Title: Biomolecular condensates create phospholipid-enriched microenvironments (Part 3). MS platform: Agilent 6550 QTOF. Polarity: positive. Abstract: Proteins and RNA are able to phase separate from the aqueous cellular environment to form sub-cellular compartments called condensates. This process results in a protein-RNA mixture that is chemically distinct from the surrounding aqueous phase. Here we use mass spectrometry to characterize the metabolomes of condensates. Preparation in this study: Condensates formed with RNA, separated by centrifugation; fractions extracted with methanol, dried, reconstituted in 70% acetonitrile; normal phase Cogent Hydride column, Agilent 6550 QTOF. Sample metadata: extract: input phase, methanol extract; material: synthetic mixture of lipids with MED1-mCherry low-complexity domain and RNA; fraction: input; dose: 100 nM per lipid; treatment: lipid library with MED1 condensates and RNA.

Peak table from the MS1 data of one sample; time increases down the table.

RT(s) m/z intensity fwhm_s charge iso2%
1183 269.247 6.7e3 12 - -
1183 296.210 6.6e3 8 - -
1184 328.212 9.8e3 141 - -
1185 227.159 7.8e3 42 - -
1186 121.051 8.4e3 13 - -
1187 291.195 7.2e3 17 - -
1188 265.253 9.7e3 152 - -
1189 257.176 8.1e3 19 - -
1189 341.198 7.7e3 33 - -
1189 285.171 6.3e3 7 - -
1193 265.179 8.7e3 179 - -
1195 169.086 8.0e3 20 - -
1196 342.227 7.4e3 29 - -
1198 313.194 9.1e3 55 - -
1199 277.250 7.8e3 5 - -
1206 247.094 8.8e3 37 - -
1207 239.164 9.5e3 137 - -
1216 291.265 1.0e4 46 - -
1217 261.108 9.4e3 10 - -
1223 238.225 1.1e4 136 - -
1229 385.091 1.4e4 142 - -
1233 249.221 1.2e4 60 - -
1250 279.200 1.0e4 19 - -
1264 149.059 1.3e4 174 - -
1268 132.065 2.0e4 245 - -
1278 328.212 9.7e3 7 - -
1292 327.205 1.0e4 8 - -
1294 461.358 1.4e4 282 - -
1295 327.211 1.1e4 13 - -
1297 236.171 1.1e4 12 - -
1306 346.009 3.4e4 91 - -
1306 249.221 1.1e4 28 - -
1308 328.212 1.0e4 20 - -
1309 367.172 1.7e4 163 - -
1309 215.128 1.0e4 17 - -
1314 267.159 1.0e4 11 - -
1321 379.182 1.4e4 111 - -
1325 171.135 1.0e4 10 - -
1326 327.205 1.1e4 25 - -
1329 279.197 1.2e4 79 - -
1337 323.134 3.3e4 241 - -
1340 328.212 1.1e4 17 - -
1345 385.090 1.0e4 6 - -
1351 215.127 1.1e4 7 - -
1353 327.204 1.2e4 4 - -
1359 399.248 2.3e4 345 - -
1363 381.238 1.3e4 133 - -
1363 215.127 1.1e4 13 - -
1366 327.214 1.1e4 10 - -
1373 141.090 1.2e4 6 - -
1378 371.249 4.0e4 455 - -
1378 171.134 1.5e4 54 - -
1380 327.998 2.9e4 146 - -
1381 306.129 2.6e4 320 - -
1382 312.986 2.4e4 93 - -
1382 314.983 2.0e4 153 - -
1383 315.981 1.4e4 40 - -
1384 318.938 4.1e4 116 - -
1384 328.211 1.4e4 51 - -
1384 163.038 1.2e4 9 - -
1385 353.239 3.0e4 323 - -
1385 249.220 1.2e4 10 - -
1385 141.089 1.2e4 8 - -
1388 513.944 1.5e4 133 - -
1390 427.280 1.4e4 306 - -
1392 291.194 2.6e4 83 - -
1392 357.989 1.8e4 190 - -
1392 236.004 1.7e4 100 - -
1393 239.162 2.1e4 109 - -
1395 310.234 3.7e4 103 - -
1401 162.097 1.5e4 25 - -
1403 177.086 2.3e4 52 - -
1404 255.122 1.9e4 249 - -
1406 252.240 2.6e4 282 - -
1407 265.178 2.5e4 54 - -
1409 249.106 3.6e4 45 - -
1412 149.023 3.1e4 309 - -
1413 238.115 2.4e4 14 - -
1413 239.162 2.2e4 9 - -
1420 312.985 2.3e4 70 - -
1421 238.143 2.9e4 11 - -
1421 171.134 1.4e4 12 - -
1426 310.121 2.7e4 318 - -
1445 132.064 1.8e4 112 - -
1446 267.157 1.3e4 10 - -
1454 141.088 1.3e4 11 - -
1461 327.208 1.3e4 8 - -
1466 327.203 1.3e4 6 - -
1472 236.094 1.4e4 80 - -
1472 215.127 1.1e4 6 - -
1475 381.238 1.1e4 12 - -
1481 213.148 1.0e4 7 - -
1482 239.160 2.3e4 96 - -
1488 163.037 1.4e4 49 - -
1492 267.157 1.3e4 47 - -
1493 236.004 9.1e3 15 - -
1494 352.154 1.3e4 72 - -
1496 255.122 1.8e4 94 - -
1496 327.205 1.5e4 20 - -
1496 367.171 1.1e4 61 - -
1499 327.223 9.9e3 13 - -
1500 213.148 1.1e4 10 - -
1502 239.161 2.2e4 8 - -
1509 236.093 1.3e4 34 - -
1511 285.210 7.4e3 12 - -
1512 267.122 1.7e4 400 - -
1515 317.082 2.0e4 67 - -
1515 239.125 1.1e4 19 - -
1515 261.239 9.1e3 19 - -
1516 111.087 6.8e3 12 - -
1518 183.098 9.8e3 17 - -
1519 240.959 6.2e3 20 - -
1520 195.099 1.2e4 30 - -
1521 191.104 9.4e3 49 - -
1521 193.120 7.4e3 41 - -
1523 287.233 1.0e4 45 - -
1523 267.191 9.7e3 13 - -
1523 279.227 6.4e3 20 - -
1523 316.162 5.2e3 20 - -
1524 317.056 6.1e3 8 - -
1525 155.069 1.8e4 7 - -
1525 285.208 7.9e3 6 - -
1525 340.213 7.7e3 47 - -
1525 328.109 5.4e3 19 - -
1526 344.113 2.7e4 61 - -
1526 239.126 1.1e4 8 - -
1527 163.038 1.2e4 7 - -
1527 205.156 9.1e3 41 - -
1527 242.175 7.2e3 7 - -
1527 265.212 7.1e3 29 - -
1527 64.014 6.6e3 29 - -
1527 270.171 5.6e3 27 - -
1527 249.146 5.6e3 8 - -
1528 259.196 1.2e4 37 - -
1528 301.142 6.2e3 7 - -
1528 167.105 5.5e3 30 - -
1529 223.124 8.0e3 23 - -
1529 275.163 6.8e3 21 - -
1529 251.126 6.3e3 32 - -
1530 313.193 1.3e4 64 - -
1530 219.101 7.5e3 29 - -
1530 334.169 6.6e3 28 - -
1530 345.113 5.3e3 10 - -
1530 223.095 5.0e3 21 - -
1530 197.116 4.7e3 22 - -
1531 327.208 1.7e4 42 - -
1532 259.199 1.2e4 44 - -
1532 300.164 1.0e4 36 - -
1532 358.221 8.1e3 49 - -
1532 247.165 6.5e3 19 - -
1532 249.144 6.0e3 10 - -
1532 264.241 5.7e3 24 - -
1532 179.105 5.4e3 33 - -
1532 229.178 4.9e3 22 - -
1532 105.031 4.6e3 10 - -
1532 280.192 4.5e3 7 - -
1532 292.273 4.2e3 11 - -
1533 347.181 3.5e4 46 1 -
1533 292.197 9.5e3 46 - -
1533 301.140 6.8e3 29 - -
1533 81.029 5.1e3 17 - -
1534 155.031 7.7e3 19 - -
1534 281.170 6.0e3 10 - -
1534 229.086 6.0e3 19 - -
1534 255.192 5.6e3 20 - -
1534 278.258 4.3e3 10 - -
1534 421.331 3.8e3 16 - -
1535 209.078 1.4e4 41 - -
1535 273.218 1.4e4 56 - -
1535 253.243 6.0e3 19 - -
1535 342.195 4.9e3 10 - -
1535 199.132 4.7e3 18 - -
1535 285.133 3.7e3 25 - -
1536 331.186 1.4e4 40 - -
1536 227.157 1.3e4 63 - -
1536 245.187 1.0e4 43 - -
1536 227.125 5.8e3 7 - -
1536 104.990 5.5e3 21 - -
1536 322.292 4.8e3 31 - -
1536 211.203 4.7e3 14 - -
1536 270.141 3.9e3 25 - -
1537 367.221 2.6e4 372 - -
1537 248.133 7.3e3 29 - -
1537 317.170 6.4e3 26 - -
1537 291.157 5.0e3 9 - -
1537 231.171 4.6e3 25 - -
1537 250.222 4.4e3 14 - -
1537 314.198 3.7e3 10 - -
1538 177.126 5.5e3 24 - -
1538 260.152 3.7e3 18 - -
1538 274.220 3.5e3 19 - -
1538 270.247 3.0e3 22 - -
1538 151.075 2.5e3 7 - -
1539 354.244 5.1e3 29 - -
1539 275.198 3.7e3 23 - -
1539 139.075 3.5e3 23 - -
1539 359.043 3.5e3 12 - -
1539 286.237 3.5e3 9 - -
1539 271.223 3.2e3 10 - -
1540 629.151 7.3e3 22 - -
